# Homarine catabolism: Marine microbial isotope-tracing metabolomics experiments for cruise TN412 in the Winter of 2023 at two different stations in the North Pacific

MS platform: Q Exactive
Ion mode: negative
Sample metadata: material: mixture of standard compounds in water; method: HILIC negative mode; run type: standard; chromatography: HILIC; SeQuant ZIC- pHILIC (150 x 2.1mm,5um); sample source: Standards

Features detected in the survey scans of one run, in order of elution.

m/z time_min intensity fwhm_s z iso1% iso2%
306.077 12.47 4.1e5 11 1 18 -
74.024 12.47 1.7e5 19 - - -
212.876 12.47 4.4e4 74 - - -
61.017 12.49 2.8e5 11 - - -
76.990 12.54 4.8e5 33 - - -
141.000 12.54 7.9e4 7 - - -
176.025 12.54 6.2e4 21 - - -
272.924 12.54 5.4e4 21 - - -
134.960 12.55 9.5e4 36 - - -
61.001 12.58 3.6e5 24 - - -
102.055 12.58 1.3e5 10 - - -
186.025 12.58 9.5e4 9 - - -
61.036 12.58 7.5e4 38 - - -
61.017 12.60 1.9e5 22 - - -
353.060 12.62 3.9e5 19 1 14 10
128.034 12.62 1.1e5 10 - - -
337.906 12.62 5.8e4 27 - - -
203.056 12.68 2.1e5 9 - - -
214.080 12.68 1.5e5 58 - - -
61.027 12.69 7.6e4 34 - - -
174.088 12.71 4.2e5 9 - - -
105.045 12.71 3.3e5 6 - - -
118.040 12.71 2.6e5 7 - - -
121.051 12.71 2.6e5 10 - - -
171.067 12.71 2.5e5 6 - - -
131.035 12.71 2.3e5 5 - - -
90.009 12.71 1.5e5 16 - - -
91.029 12.72 4.1e5 4 - - -
130.040 12.72 2.2e5 7 - - -
136.051 12.74 2.0e5 8 - - -
82.029 12.74 1.9e5 7 - - -
122.035 12.74 1.6e5 14 - - -
111.055 12.74 1.1e5 8 - - -
94.963 12.74 5.9e4 49 - - -
125.035 12.74 5.9e4 6 - - -
156.000 12.74 5.2e4 7 - - -
185.045 12.74 4.6e4 12 - - -
68.013 12.75 2.3e5 7 - - -
108.019 12.75 1.0e5 7 - - -
108.056 12.75 6.3e4 22 - - -
173.046 12.75 5.6e4 10 - - -
161.046 12.75 5.3e4 6 - - -
211.912 12.77 4.4e4 22 - - -
69.008 12.79 6.4e4 5 - - -
111.019 12.79 5.7e4 11 - - -
96.969 12.80 2.8e5 13 - - -
78.958 12.80 2.0e5 12 - - -
244.059 12.80 1.7e5 8 - - -
95.024 12.80 1.5e5 8 - - -
182.058 12.80 1.4e5 13 - - -
84.008 12.83 5.0e4 48 - - -
88.039 12.86 8.1e4 10 - - -
172.010 12.88 7.5e4 11 - - -
149.046 12.88 6.9e4 14 - - -
67.029 12.88 6.6e4 13 - - -
269.044 12.88 6.3e4 10 - - -
92.024 12.89 2.9e5 4 - - -
68.013 12.89 2.8e5 4 - - -
81.045 12.89 1.6e5 5 - - -
110.035 12.89 1.2e5 6 - - -
267.048 12.92 4.7e5 12 1 8 -
61.017 12.94 2.1e5 6 - - -
132.056 13.00 4.5e5 6 - - -
92.024 13.02 2.9e5 6 - - -
163.062 13.02 1.6e5 6 - - -
65.997 13.02 1.2e5 6 - - -
162.067 13.02 1.0e5 6 - - -
134.071 13.02 6.8e4 6 - - -
137.035 13.02 6.7e4 22 - - -
173.046 13.02 5.5e4 8 - - -
65.013 13.03 3.3e5 8 - - -
68.013 13.03 2.9e5 6 - - -
136.051 13.03 2.2e5 7 - - -
111.019 13.03 5.9e4 7 - - -
220.945 13.03 5.2e4 18 - - -
82.040 13.05 2.7e5 7 - - -
134.035 13.05 2.1e5 8 - - -
157.051 13.05 1.7e5 6 - - -
95.024 13.05 1.6e5 10 - - -
171.067 13.05 1.6e5 6 - - -
138.066 13.05 1.0e5 6 - - -
67.029 13.05 6.8e4 7 - - -
160.051 13.05 6.7e4 6 - - -
202.073 13.05 6.5e4 6 - - -
146.035 13.05 6.3e4 4 - - -
161.046 13.05 4.5e4 8 - - -
156.000 13.06 5.6e4 6 - - -
61.017 13.08 2.9e5 8 - - -
271.105 13.11 1.9e5 13 - - -
278.997 13.17 5.6e4 7 - - -
61.001 13.19 4.2e5 21 - - -
61.036 13.20 8.2e4 5 - - -
91.029 13.22 4.5e5 13 - - -
239.016 13.22 3.8e5 11 - - -
92.024 13.22 2.9e5 5 - - -
82.040 13.22 2.4e5 5 - - -
148.051 13.22 2.3e5 6 - - -
107.024 13.22 1.8e5 6 - - -
66.008 13.22 1.4e5 12 - - -
111.055 13.22 1.4e5 5 - - -
97.040 13.22 1.0e5 5 - - -
125.035 13.22 6.2e4 9 - - -
65.013 13.23 3.5e5 5 - - -
61.998 13.23 1.1e5 384 - - -
86.024 13.23 1.1e5 53 - - -
76.990 13.25 5.0e5 25 - - -
87.044 13.25 2.6e5 175 - - -
158.996 13.25 7.0e4 6 - - -
156.998 13.26 3.8e5 8 - - -
172.976 13.26 2.4e5 13 - - -
139.000 13.26 1.0e5 7 - - -
788.933 13.26 6.2e4 8 - - -
337.906 13.26 4.5e4 16 - - -
214.990 13.28 6.8e4 7 - - -
61.115 13.29 1.8e5 57 - - -
116.995 13.29 8.1e4 8 - - -
61.027 13.31 9.8e4 16 - - -
84.008 13.31 5.5e4 35 - - -
91.021 13.32 1.8e5 76 - - -
141.001 13.32 9.0e4 88 - - -
61.001 13.34 4.5e5 18 - - -
116.952 13.34 7.2e4 4 - - -
237.124 13.34 4.7e4 50 - - -
61.017 13.35 3.5e5 11 - - -
61.036 13.35 7.2e4 7 - - -
238.949 13.35 5.3e4 20 - - -
68.013 13.37 3.2e5 6 - - -
82.040 13.37 2.2e5 10 - - -
148.051 13.37 2.2e5 9 - - -
82.029 13.37 2.1e5 10 - - -
136.051 13.37 2.0e5 8 - - -
81.045 13.37 1.7e5 11 - - -
111.019 13.37 9.8e4 7 - - -
125.035 13.37 6.9e4 4 - - -
114.019 13.37 6.3e4 12 - - -
137.035 13.37 6.1e4 6 - - -
177.078 13.37 5.9e4 45 - - -
102.055 13.37 4.8e4 9 - - -
132.056 13.39 4.6e5 8 - - -
92.024 13.39 2.6e5 10 - - -
105.045 13.39 2.3e5 9 - - -
120.056 13.39 2.2e5 9 - - -
134.035 13.39 2.1e5 11 - - -
130.040 13.39 2.0e5 10 - - -
163.062 13.39 1.9e5 10 - - -
131.035 13.39 1.9e5 10 - - -
150.066 13.39 1.8e5 5 - - -
122.035 13.39 1.7e5 10 - - -
123.055 13.39 1.6e5 10 - - -
110.035 13.39 1.6e5 9 - - -
171.067 13.39 1.5e5 10 - - -
124.051 13.39 1.5e5 9 - - -
159.067 13.39 1.4e5 15 - - -
95.024 13.39 1.2e5 13 - - -
90.009 13.39 1.2e5 19 - - -
175.062 13.39 1.0e5 9 - - -
147.067 13.39 1.0e5 11 - - -
186.078 13.39 9.8e4 10 - - -
138.066 13.39 9.7e4 9 - - -
65.997 13.39 9.6e4 10 - - -
144.056 13.39 9.5e4 9 - - -
93.008 13.39 9.4e4 24 - - -
116.024 13.39 8.6e4 21 - - -
97.040 13.39 8.5e4 12 - - -
67.029 13.39 8.0e4 13 - - -
99.019 13.39 7.4e4 21 - - -
172.062 13.39 7.1e4 8 - - -
160.051 13.39 6.9e4 11 - - -
198.078 13.39 6.6e4 9 - - -
173.083 13.39 5.4e4 21 - - -
173.046 13.39 5.3e4 13 - - -
202.073 13.39 5.2e4 17 - - -
216.089 13.39 5.1e4 17 - - -
120.019 13.39 4.5e4 10 - - -
89.013 13.42 6.4e4 21 - - -
135.055 13.42 5.5e4 8 - - -
134.071 13.42 4.6e4 6 - - -
118.040 13.43 1.4e5 12 - - -
146.071 13.43 7.9e4 8 - - -
161.046 13.43 5.0e4 22 - - -
121.051 13.45 2.0e5 12 - - -
133.051 13.45 1.5e5 11 - - -
108.019 13.45 1.1e5 10 - - -
96.056 13.45 8.9e4 15 - - -
149.046 13.45 8.5e4 9 - - -
133.040 13.45 5.6e4 20 - - -
94.029 13.45 4.7e4 19 - - -
190.073 13.45 4.7e4 7 - - -
184.994 13.48 5.5e4 10 - - -
146.035 13.51 4.7e4 11 - - -
272.924 13.54 6.9e4 22 - - -
61.017 13.57 2.1e5 12 - - -
211.912 13.57 5.4e4 29 - - -
61.017 13.59 3.5e5 11 - - -
188.954 13.59 5.2e4 40 - - -
96.959 13.64 2.0e5 4 - - -
127.050 13.64 4.5e4 4 - - -
174.974 13.67 4.5e4 62 - - -
291.109 13.68 2.4e5 11 1 18 -
67.029 13.68 4.7e4 6 - - -
61.002 13.71 2.4e5 5 - - -
107.036 13.76 3.4e5 6 - - -
80.011 13.76 5.4e4 11 - - -
76.990 13.81 4.7e5 54 - - -
108.019 13.81 9.2e4 17 - - -
61.005 13.81 4.8e4 16 - - -
146.035 13.81 4.8e4 22 - - -
96.959 13.82 3.7e5 4 - - -
214.080 13.82 1.4e5 122 - - -
80.916 13.82 1.3e5 8 - - -
156.942 13.82 1.2e5 26 - - -
78.918 13.82 8.6e4 7 - - -
263.912 13.87 4.7e4 26 - - -
148.051 13.88 1.5e5 32 - - -
71.013 13.90 1.5e5 10 - - -
89.013 13.90 6.3e4 13 - - -
119.024 13.90 5.0e4 17 - - -
61.004 13.91 4.9e4 10 - - -
198.078 13.91 4.5e4 18 - - -
259.023 13.93 2.9e5 13 - - -
156.000 13.93 6.3e4 37 - - -
201.078 13.93 4.6e4 14 - - -
111.055 13.98 1.2e5 13 - - -
110.035 13.98 1.2e5 16 - - -
89.023 13.98 7.1e4 15 - - -
69.008 13.98 5.2e4 24 - - -
108.056 13.98 5.1e4 10 - - -
113.035 13.98 4.9e4 12 - - -
61.001 13.99 1.9e5 6 - - -
61.036 13.99 6.8e4 68 - - -
134.071 13.99 4.5e4 39 - - -
96.959 14.02 1.5e5 5 - - -
80.916 14.02 6.5e4 7 - - -
78.918 14.02 6.3e4 5 - - -
61.017 14.05 2.1e5 6 - - -
61.017 14.07 4.1e5 6 - - -
211.912 14.07 6.8e4 6 - - -
212.235 14.07 5.3e4 7 - - -
107.043 14.10 1.2e5 4 - - -
141.000 14.11 7.9e4 6 - - -
121.028 14.13 1.0e5 38 - - -
61.027 14.15 6.6e4 44 - - -
61.005 14.16 4.6e4 6 - - -
157.051 14.19 9.2e4 9 - - -
222.930 14.19 5.3e4 57 - - -
175.062 14.21 7.4e4 22 - - -
90.009 14.21 7.3e4 9 - - -
119.024 14.21 4.6e4 46 - - -
190.918 14.21 4.6e4 33 - - -
289.116 14.22 3.0e5 12 1 17 -
61.017 14.22 1.8e5 14 - - -
122.035 14.22 1.1e5 8 - - -
61.001 14.31 2.3e5 7 - - -
214.081 14.31 1.5e5 10 - - -
110.035 14.31 8.7e4 8 - - -
100.039 14.31 5.5e4 80 - - -
109.040 14.33 5.1e5 5 - - -
122.035 14.33 1.2e5 7 - - -
117.018 14.34 2.7e5 4 - - -
78.918 14.34 1.3e5 4 - - -
80.916 14.34 1.3e5 5 - - -
180.958 14.34 1.2e5 4 - - -
171.067 14.34 1.1e5 21 - - -
146.071 14.34 1.1e5 5 - - -
173.083 14.34 4.6e4 13 - - -
103.998 14.36 1.3e5 73 - - -
76.990 14.44 4.8e5 19 - - -
140.965 14.45 2.0e5 49 1 17 -
96.959 14.45 1.5e5 5 - - -
61.027 14.45 5.9e4 14 - - -
156.000 14.47 5.1e4 11 - - -
189.078 14.47 4.7e4 9 - - -
118.040 14.48 9.2e4 6 - - -
174.974 14.48 4.5e4 9 - - -
171.067 14.50 1.2e5 5 - - -
125.035 14.62 4.5e4 23 - - -
61.001 14.67 1.6e5 9 - - -
149.962 14.67 5.9e4 64 - - -
214.082 14.69 1.2e5 19 - - -
191.975 14.69 1.1e5 113 - - -
263.912 14.69 6.3e4 10 - - -
250.922 14.70 4.4e4 19 - - -
222.930 14.72 5.8e4 44 - - -
114.019 14.78 4.8e4 66 - - -
256.947 14.79 6.9e4 36 - - -
261.913 14.79 4.6e4 19 - - -
212.236 14.87 4.8e4 9 - - -
61.017 14.90 4.1e5 9 - - -
156.000 14.93 5.8e4 11 - - -
61.027 14.98 6.3e4 12 - - -
96.969 14.98 5.0e4 36 - - -
61.003 14.98 4.8e4 7 - - -
61.016 15.01 3.2e5 5 - - -
61.017 15.01 2.2e5 3 - - -
211.912 15.01 6.0e4 27 - - -
220.945 15.01 4.6e4 22 - - -
263.912 15.03 4.5e4 10 - - -
91.029 15.07 2.5e5 11 - - -
91.021 15.07 1.9e5 136 - - -
118.040 15.07 9.2e4 12 - - -
187.062 15.07 4.9e4 14 - - -
132.056 15.12 3.4e5 7 - - -
65.013 15.12 3.0e5 6 - - -
92.024 15.12 2.7e5 6 - - -
68.013 15.12 2.6e5 6 - - -
145.051 15.12 2.1e5 7 - - -
136.051 15.12 1.9e5 6 - - -
105.045 15.12 1.9e5 10 - - -
103.998 15.12 1.8e5 44 - - -
120.056 15.12 1.8e5 7 - - -
148.051 15.12 1.7e5 6 - - -
82.029 15.12 1.6e5 6 - - -
134.035 15.12 1.6e5 6 - - -
131.035 15.12 1.5e5 9 - - -
66.008 15.12 1.4e5 7 - - -
95.024 15.12 1.1e5 6 - - -
150.066 15.12 1.0e5 7 - - -
133.051 15.12 1.0e5 10 - - -
138.066 15.12 8.8e4 3 - - -
65.997 15.12 8.7e4 18 - - -
162.067 15.12 8.1e4 12 - - -
149.046 15.12 7.3e4 9 - - -
108.019 15.12 6.9e4 6 - - -
61.027 15.12 6.6e4 18 - - -
119.024 15.12 5.4e4 15 - - -
177.078 15.12 5.1e4 18 - - -
125.035 15.12 4.8e4 17 - - -
96.056 15.12 4.8e4 24 - - -
108.056 15.12 4.8e4 14 - - -
89.013 15.12 4.4e4 7 - - -
111.019 15.13 5.1e4 18 - - -
137.940 15.15 1.1e5 70 - - -
214.081 15.17 1.4e5 25 - - -
118.941 15.18 2.0e5 4 - - -
80.916 15.18 1.4e5 6 - - -
180.958 15.18 9.6e4 6 - - -
61.017 15.21 2.1e5 11 - - -
98.955 15.23 2.3e5 14 - - -
148.112 15.23 4.5e4 71 - - -
61.004 15.24 5.3e4 6 - - -
216.897 15.24 4.8e4 13 - - -
176.932 15.26 6.0e4 19 - - -
98.963 15.26 4.8e4 15 - - -
268.899 15.26 4.7e4 20 - - -
152.917 15.27 1.2e5 17 - - -
136.939 15.29 3.3e5 16 - - -
194.930 15.29 1.2e5 18 - - -
252.921 15.29 6.5e4 27 - - -
210.908 15.29 6.3e4 17 - - -
61.036 15.29 5.9e4 18 - - -
97.958 15.29 4.5e4 14 - - -
138.937 15.30 6.7e4 15 - - -
130.040 15.32 1.1e5 5 - - -
133.040 15.32 5.2e4 22 - - -
186.078 15.32 5.1e4 8 - - -
61.017 15.37 2.2e5 7 - - -
71.013 15.37 4.8e4 53 - - -
214.080 15.41 1.4e5 104 - - -
78.958 15.41 1.4e5 13 - - -
166.974 15.41 1.1e5 11 - - -
138.066 15.41 4.6e4 19 - - -
136.051 15.43 8.9e4 9 - - -
121.051 15.43 8.8e4 10 - - -
121.028 15.44 1.1e5 81 - - -
94.992 15.47 4.5e4 44 - - -
61.004 15.55 6.7e4 12 - - -
61.017 15.57 3.4e5 7 - - -
128.967 15.57 1.0e5 10 - - -
61.036 15.58 6.5e4 16 - - -
88.987 15.60 1.8e5 15 - - -
101.060 15.60 1.4e5 41 - - -
61.027 15.67 6.1e4 28 - - -
111.008 15.69 4.0e5 11 - - -
76.990 15.71 4.7e5 170 - - -
214.081 15.71 1.1e5 4 - - -
61.036 15.75 5.5e4 7 - - -
61.017 15.84 3.4e5 6 - - -
211.912 15.84 6.3e4 14 - - -
220.944 15.84 5.0e4 10 - - -
96.969 15.86 4.6e4 48 - - -
61.027 15.89 6.0e4 15 - - -
61.017 15.92 4.3e5 14 - - -
87.044 15.95 2.6e5 102 - - -
191.019 15.97 4.5e5 13 1 9 -
61.036 16.05 7.0e4 39 - - -
135.944 16.08 2.3e5 217 - - -
245.914 16.09 4.4e4 8 - - -
107.035 16.11 4.2e5 4 - - -
109.040 16.11 3.8e5 5 - - -
68.013 16.11 2.5e5 5 - - -
91.029 16.11 2.5e5 4 - - -
65.013 16.11 2.4e5 4 - - -
132.056 16.11 2.3e5 4 - - -
92.024 16.11 2.1e5 5 - - -
136.051 16.11 1.7e5 6 - - -
82.029 16.11 1.6e5 5 - - -
82.040 16.11 1.6e5 12 - - -
145.051 16.11 1.6e5 6 - - -
120.056 16.11 1.2e5 5 - - -
105.045 16.11 1.2e5 4 - - -
